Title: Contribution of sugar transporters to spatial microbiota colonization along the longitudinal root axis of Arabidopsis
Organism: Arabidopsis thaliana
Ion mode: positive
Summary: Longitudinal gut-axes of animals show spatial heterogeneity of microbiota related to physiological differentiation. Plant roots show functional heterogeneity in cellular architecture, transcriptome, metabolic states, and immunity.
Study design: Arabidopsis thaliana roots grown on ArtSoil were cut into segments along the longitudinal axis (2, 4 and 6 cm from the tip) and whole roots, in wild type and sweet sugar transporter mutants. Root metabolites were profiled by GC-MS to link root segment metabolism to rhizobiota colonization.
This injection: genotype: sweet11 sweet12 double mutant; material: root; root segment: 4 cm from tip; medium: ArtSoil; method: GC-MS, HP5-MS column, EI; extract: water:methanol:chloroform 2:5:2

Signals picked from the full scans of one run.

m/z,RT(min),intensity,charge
303.1,14.01,2.0e3,-
215.0,14.01,1.8e3,-
71.0,14.01,1.5e3,-
232.0,14.01,1.4e3,-
110.9,14.02,1.2e3,-
160.1,14.08,3.2e3,-
300.1,14.08,1.3e3,-
241.1,14.08,1.3e3,-
132.0,14.08,9.4e3,-
129.0,14.08,8.3e3,-
145.0,14.08,5.2e3,-
257.1,14.08,1.6e3,-
346.2,14.08,1.5e3,-
83.0,14.08,1.4e3,-
185.0,14.08,1.3e3,-
116.0,14.09,2.3e3,-
201.1,14.09,2.2e3,-
97.0,14.09,1.8e3,-
84.0,14.09,1.4e3,-
95.0,14.09,1.6e3,-
217.1,14.10,1.1e4,-
204.0,14.10,2.8e3,-
218.1,14.10,3.3e3,-
195.0,14.10,2.1e3,1
104.0,14.10,1.3e3,-
223.1,14.10,1.3e3,-
119.1,14.11,5.4e3,1
191.0,14.11,4.2e3,-
189.0,14.11,2.8e3,-
91.0,14.11,2.6e3,-
192.0,14.11,2.3e3,-
194.1,14.11,6.8e3,-
179.0,14.11,6.1e3,1
115.0,14.11,2.5e3,-
96.0,14.11,2.2e3,-
111.0,14.11,1.7e3,-
190.0,14.11,1.3e3,-
193.0,14.11,3.4e3,-
178.0,14.11,3.3e3,-
165.0,14.11,2.2e3,-
